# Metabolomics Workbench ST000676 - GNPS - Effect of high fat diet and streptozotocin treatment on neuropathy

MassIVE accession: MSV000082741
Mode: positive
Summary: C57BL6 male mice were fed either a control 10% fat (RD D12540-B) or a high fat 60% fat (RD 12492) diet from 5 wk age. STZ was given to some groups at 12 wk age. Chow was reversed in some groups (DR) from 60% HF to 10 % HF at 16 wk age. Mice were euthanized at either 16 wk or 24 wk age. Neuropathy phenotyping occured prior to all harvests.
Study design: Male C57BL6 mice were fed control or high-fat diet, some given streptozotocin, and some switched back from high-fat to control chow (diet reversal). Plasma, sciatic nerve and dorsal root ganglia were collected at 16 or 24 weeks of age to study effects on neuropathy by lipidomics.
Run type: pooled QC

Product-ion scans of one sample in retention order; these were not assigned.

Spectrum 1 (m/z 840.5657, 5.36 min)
563.5018	100
655.5912	57
339.2874	36
389.2996	34
651.5595	32
387.2938	28
651.5134	25
823.5499	24
823.5214	21
365.2970	16
805.5706	14
697.5269	13
337.2646	12
59.0614	12
365.3251	12
361.2612	12
184.0748	10
387.2716	7
782.5759	7
387.3127	6
450.3654	5

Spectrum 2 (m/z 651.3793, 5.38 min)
651.3849	100
595.3209	37
159.0798	17
539.2543	12
253.1161	9
215.1451	8
251.1102	7
365.2499	5
219.1776	3
175.0171	2
131.0531	2
88.1130	2
413.2696	2
231.0714	2
57.0731	1
309.1740	1
163.1083	1
287.1272	1
59.0617	1
271.2013	1
271.2174	1
539.2950	1
131.0782	1
175.0080	1
89.1183	1
287.1500	1
107.0552	1

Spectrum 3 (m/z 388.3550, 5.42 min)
388.3500	100
371.3145	72
371.2314	24
129.0545	21
111.0450	10
241.1801	9
147.0668	9
259.1873	7
101.0590	5
83.0501	3
259.1978	3
133.0850	2
353.3332	2
327.9338	2
71.0873	1
55.0551	1

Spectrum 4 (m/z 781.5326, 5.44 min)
640.4995	100
503.3752	80
184.0715	55
129.1006	24
723.5244	16
359.0724	16
356.0685	15
335.1283	12
746.1860	11
186.0741	11
723.5517	8
722.5080	8
59.0639	8
357.0669	7
434.0749	6
358.0608	6
503.3492	6
664.4428	5
639.4905	5
606.5498	5
506.1164	5
125.0015	5

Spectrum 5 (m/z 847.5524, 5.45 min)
847.5610	100
830.5308	30
770.5062	22
662.6182	21
552.3364	15
770.5395	11
219.1725	8
774.4316	7
787.4904	7
686.3687	6
606.2784	6
630.3243	6
718.4146	6
774.5021	6
612.3667	5
830.5699	5
767.5879	5
394.1994	3
574.2358	3
574.2794	3
760.5068	3
601.5337	2
584.3156	2
564.1839	2
760.4321	2
686.4077	2
630.3061	2
601.5009	2

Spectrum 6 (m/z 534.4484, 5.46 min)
534.4490	100
88.1131	54
517.3358	35
475.2989	34
439.1231	16
457.2762	12
419.2287	11
251.0462	9
239.1332	9
363.1806	8
307.1047	8
517.4762	8
397.0399	7
102.1196	3
517.3569	3
363.1644	2
87.0637	2
256.1721	2
199.1606	2

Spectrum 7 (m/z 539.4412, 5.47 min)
539.4455	100
59.0622	17
88.1129	3
522.4270	2
261.1066	2
234.1206	1
522.4503	1
149.0875	1
261.1004	1
103.0853	1

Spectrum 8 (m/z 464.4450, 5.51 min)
464.4497	100
429.3759	96
264.2697	54
74.0979	45
447.3535	42
447.4185	23
165.0910	20
149.0218	18
447.3355	14
339.3463	13
447.3825	12
289.1887	10
252.2711	8
446.4354	8
85.1049	7
282.2889	7
141.1619	6
289.1795	5
88.1112	5
166.0871	5
343.0099	5
307.1931	5
411.3639	4
205.1336	4
71.0826	4
119.0893	4
163.1114	3
137.0956	3

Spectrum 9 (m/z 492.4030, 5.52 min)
492.4081	100
102.1287	89
475.3086	11
363.1925	7
149.0210	7
429.3845	5
409.2183	5
475.4326	4
410.3455	4
363.1658	4
475.2903	3
60.0808	3
391.2745	2
251.0575	2
102.0804	1

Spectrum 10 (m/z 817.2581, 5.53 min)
817.2517	100
219.1750	74
800.5270	33
179.1053	31
470.2266	27
632.3366	24
220.1795	13
800.5083	11
800.4937	10
800.5623	10
59.0633	10
582.3637	9
184.0720	9
233.1909	8
688.4025	8
628.5598	6
526.2955	6
582.3407	6
424.2175	6
564.3310	6
628.5270	5
536.3560	5
814.9332	5
744.4633	5
234.1925	5
318.1851	5
730.5527	4
235.1692	4

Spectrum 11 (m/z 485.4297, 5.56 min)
485.4320	100
59.0623	21
467.4713	4
467.2638	4
71.0632	4
131.0850	3

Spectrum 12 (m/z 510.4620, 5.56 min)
510.4659	100
59.0628	16
493.3824	8
184.0770	6
469.3265	5
356.3811	3
493.4277	2
492.3600	2
492.4431	2
475.2747	2
452.4079	2
104.1128	2
151.1177	1
213.1834	1

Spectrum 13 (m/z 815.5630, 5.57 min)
815.5624	100
626.5229	32
219.1741	20
626.4993	15
798.5204	9
184.0715	7
233.1900	6
757.5500	5
798.5506	4
609.2735	3
630.5435	3
797.6318	3
625.5342	2
628.5227	2
339.2878	2
630.5679	2
524.2947	1
340.2864	1
362.1678	1
203.1396	1
756.5435	1
625.4957	1
625.5183	1
580.4985	1
135.1216	1
516.3681	1
203.1326	1

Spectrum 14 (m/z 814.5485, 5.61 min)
814.5550	100
629.5442	45
625.5109	45
806.5079	16
184.0701	16
797.5458	12
628.5292	9
756.5341	9
756.5657	8
627.5496	6
627.5206	4
629.5089	4
796.6306	4
797.5238	3
339.3048	3
185.0797	2
734.6096	2
265.2508	2
755.5107	1
640.3206	1
629.4966	1
263.1470	1

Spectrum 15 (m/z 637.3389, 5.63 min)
637.3430	100
431.1739	11
353.1890	10
229.0964	3
297.1233	3
367.2037	2
323.1721	2
267.1516	2
285.1628	2
215.1414	1
173.0377	1
281.1290	1
375.1110	1
385.2111	1
241.0672	1
635.3047	1
337.1881	1
225.0642	1
311.1327	1
267.1182	1
147.1184	1
223.0458	1
83.0502	1
279.1088	1
297.1402	1

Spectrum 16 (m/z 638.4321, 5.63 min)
621.3129	100
638.4340	76
509.1824	25
565.2495	17
88.1134	16
453.1256	6
335.1794	5
432.1801	4
431.1774	3
223.0530	3
279.1104	3
271.2034	3
354.1925	2
397.0603	2
353.1837	2
215.1437	2
229.0976	1
619.3185	1
298.1270	1
297.1211	1
323.1725	1
267.1505	1

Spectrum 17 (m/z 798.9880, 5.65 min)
613.5222	100
391.2818	84
614.5294	29
149.0239	24
392.2777	20
460.2582	19
340.2826	8
613.4812	7
460.2665	6
184.0778	6

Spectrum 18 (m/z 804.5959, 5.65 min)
220.1778	100
219.1744	93
184.0733	50
221.1806	45
787.5363	37
222.1832	8
731.4732	4
801.9847	4
203.1426	2
204.1484	2

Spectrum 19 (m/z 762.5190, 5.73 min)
577.5173	100
762.5234	58
621.4861	22
352.2831	1

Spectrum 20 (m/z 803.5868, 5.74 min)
219.1738	100
220.1774	79
786.5314	33
221.1799	21
620.4704	9
744.4675	8
413.2645	6
730.4678	4
203.1427	3
785.5258	2
619.4699	2
204.1474	2
701.2709	2

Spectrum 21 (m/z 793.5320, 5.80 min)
184.0726	100
650.5231	94
776.5382	18
185.0761	15
649.5201	9
339.2864	4
340.2932	4

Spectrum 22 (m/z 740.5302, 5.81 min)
740.5233	100
599.4947	30
551.5022	29
598.4950	3
597.4872	3
625.5210	3
723.5248	2
313.2686	1
723.4901	1
312.2634	1
311.2587	1
59.0633	1
681.4794	1
557.4492	1
239.2334	1
184.0694	1
738.1655	1

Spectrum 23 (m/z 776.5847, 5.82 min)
718.5337	100
577.5177	94
184.0729	39
591.5315	14
650.5155	6
703.5700	6
340.2880	5
733.0203	4
650.5496	4
716.2491	3
354.2868	2
591.3651	2
589.5063	2
339.2924	2
732.9989	2
603.5355	2
661.6211	2
704.5646	1

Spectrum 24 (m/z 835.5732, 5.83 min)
650.5210	100
651.5353	91
737.6099	80
184.0722	62
704.5782	32
792.4578	12
575.5671	11
777.6046	11
703.5815	10
703.5562	10
185.0779	9
605.5408	8
650.5701	8
777.6396	8
648.4321	7
676.4897	7
755.6445	7
574.5521	7
755.6238	6
557.5273	5
649.5377	5
649.5041	4
623.4931	4
755.6072	4
736.6085	3
704.6280	3
676.5222	3
690.5184	3

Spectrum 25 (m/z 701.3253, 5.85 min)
575.5043	100
184.0726	20
684.5053	10
684.4611	4
532.4304	3

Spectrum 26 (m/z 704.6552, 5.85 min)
184.0723	100
185.0747	46
686.5687	18
124.9993	9
702.3292	8
86.0969	3
166.0622	2
627.4896	2
184.9612	1
503.5031	1

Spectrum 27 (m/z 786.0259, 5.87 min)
601.5154	100
185.0743	11
184.0738	9
725.5486	6
207.9976	5
184.0798	4
603.5173	4
603.5486	4
186.0720	3

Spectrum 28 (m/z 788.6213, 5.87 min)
603.5325	100
647.5017	13
352.2836	5
339.2887	5
265.2518	4
601.6085	2
524.2972	2
506.2845	2
605.1478	1
247.2407	1
786.0197	1

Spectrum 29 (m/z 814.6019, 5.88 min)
629.5401	100
756.5474	46
628.5379	18
627.5317	11
184.0727	7
673.5221	5
342.3124	4
603.5349	4
341.3018	2
343.3109	2
672.5024	1
628.5811	1

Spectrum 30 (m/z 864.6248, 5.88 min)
806.5680	100
864.6146	31
679.5557	11
184.0722	11
604.5386	4
678.5465	2
677.5477	1

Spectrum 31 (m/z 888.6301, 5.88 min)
628.5375	100
627.5303	17
830.5680	11
703.5654	7
341.3031	6
342.3070	4
184.0716	1

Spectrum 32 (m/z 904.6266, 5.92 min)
627.5352	100
887.5668	17
341.3047	6

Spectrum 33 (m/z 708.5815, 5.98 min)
184.0724	100
185.0756	51
186.0768	26
706.2839	7
124.9993	5
86.0968	2

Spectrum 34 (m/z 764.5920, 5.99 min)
623.5021	100
706.5375	40
337.2737	13
184.0726	6
579.5253	6
330.2789	2
578.5193	1
203.1788	1
762.0852	1
621.5153	1

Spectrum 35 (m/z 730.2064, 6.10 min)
184.0728	100
185.0763	9
125.0022	3
711.5681	3
589.5170	2
727.5689	2
728.2726	1
86.0989	1

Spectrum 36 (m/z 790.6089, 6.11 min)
732.5530	100
605.5419	37
184.0730	14
604.5397	7
603.5317	5
649.5178	4
369.3520	3

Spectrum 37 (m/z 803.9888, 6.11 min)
618.5504	100
184.0734	61
413.2736	37
604.5578	28
220.1812	22
604.5330	21
782.5684	20
219.1883	13
786.5108	13
219.1720	13
184.0840	10
478.3339	10
605.5403	10
603.5169	10
732.5468	10
649.5304	6
631.5414	6
604.5823	6
619.5663	5
185.0701	5
745.6005	3
621.5063	3
413.2498	2

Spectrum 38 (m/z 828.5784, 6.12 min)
769.4778	100
645.4846	88
623.5000	10
146.9812	3
825.9082	3

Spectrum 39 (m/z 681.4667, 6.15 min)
681.4704	100
119.0864	18
664.4597	16
621.3029	6
608.3953	4
565.2545	3
552.3292	2
496.2667	2
621.3314	1
561.3681	1
561.4030	1
663.4669	1
509.1965	1
495.2935	1
607.3825	1
663.4324	1

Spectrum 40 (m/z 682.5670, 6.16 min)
682.5615	100
264.2676	21
502.4994	7
119.0865	5
622.3148	4
665.4568	3
520.5004	2
504.5201	2
665.4825	2
609.4005	2
282.2845	2
120.0890	2
520.5196	1
553.3250	1
490.4948	1
256.2677	1
252.2697	1
510.1809	1
622.3572	1
497.2702	1
608.4001	1

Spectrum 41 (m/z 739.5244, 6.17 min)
680.4979	100
556.5081	54

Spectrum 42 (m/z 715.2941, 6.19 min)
574.4897	100
600.5154	19
573.4778	15
698.4748	11
600.4952	10
184.0727	5
698.5038	5
437.1919	5
185.0754	3
697.4542	2
600.4832	2
589.5301	2
458.2678	1
394.2447	1
313.2618	1

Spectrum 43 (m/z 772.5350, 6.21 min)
772.5335	100
385.2733	31
339.2891	25
388.2608	16
631.5065	10
336.2898	4
587.5389	2
508.2838	2
434.2670	2
754.5212	2
506.2850	1
290.2840	1
770.0615	1

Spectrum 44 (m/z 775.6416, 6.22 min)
717.5891	100
590.5589	92
184.0728	24
589.5535	10
387.2800	7
386.2755	6
591.5366	5
341.2962	5
340.2934	5
634.5137	4
388.2793	4
339.2867	4
390.2676	3
758.5547	3
385.2768	3
389.2659	3
634.5426	2
342.2974	2
603.5402	2
757.6268	2
632.5182	1
391.2701	1
353.2912	1
338.2956	1
388.2603	1
337.2936	1
588.5554	1

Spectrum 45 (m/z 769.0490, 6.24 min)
769.0562	100
627.5178	94
758.5712	42
184.0743	23
625.5131	19
626.5250	14
626.5024	13
755.5369	13
754.5358	10
761.5687	9
754.5167	8
733.5588	8
732.5408	7
624.5035	7
526.3293	7
628.5002	5
622.4739	5
758.6154	5
758.5371	5
628.5411	4
621.4610	4
599.5012	4
732.5835	4
750.5841	4
750.6294	4
746.4781	4
579.5283	4
732.5627	3

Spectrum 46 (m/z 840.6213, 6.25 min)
699.5341	100
782.5693	94
655.5637	17
184.0734	11
563.5410	4
760.6307	3
581.5519	3
313.2740	1

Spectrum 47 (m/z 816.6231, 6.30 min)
758.5695	100
816.6188	23
184.0730	13
631.5566	7
630.5554	1
675.5312	1
629.5490	1

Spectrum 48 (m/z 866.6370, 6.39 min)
808.5867	100
681.5808	61
184.0728	10
725.5480	3

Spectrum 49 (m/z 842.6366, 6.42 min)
784.5860	100
657.5707	19
184.0728	12
701.5386	4
656.5683	4
655.5648	3

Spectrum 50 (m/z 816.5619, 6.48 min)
816.5637	100
675.5342	94
631.5660	68
758.5699	11
184.0731	5
389.3047	1

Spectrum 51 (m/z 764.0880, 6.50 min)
623.5014	100
184.0736	15
579.5327	8
721.4892	7
601.5168	4
578.5198	2
584.5614	2
721.4453	2
579.5600	2
706.5339	2
164.0052	2
313.2668	1
746.6242	1
731.6055	1
578.5466	1
602.5084	1
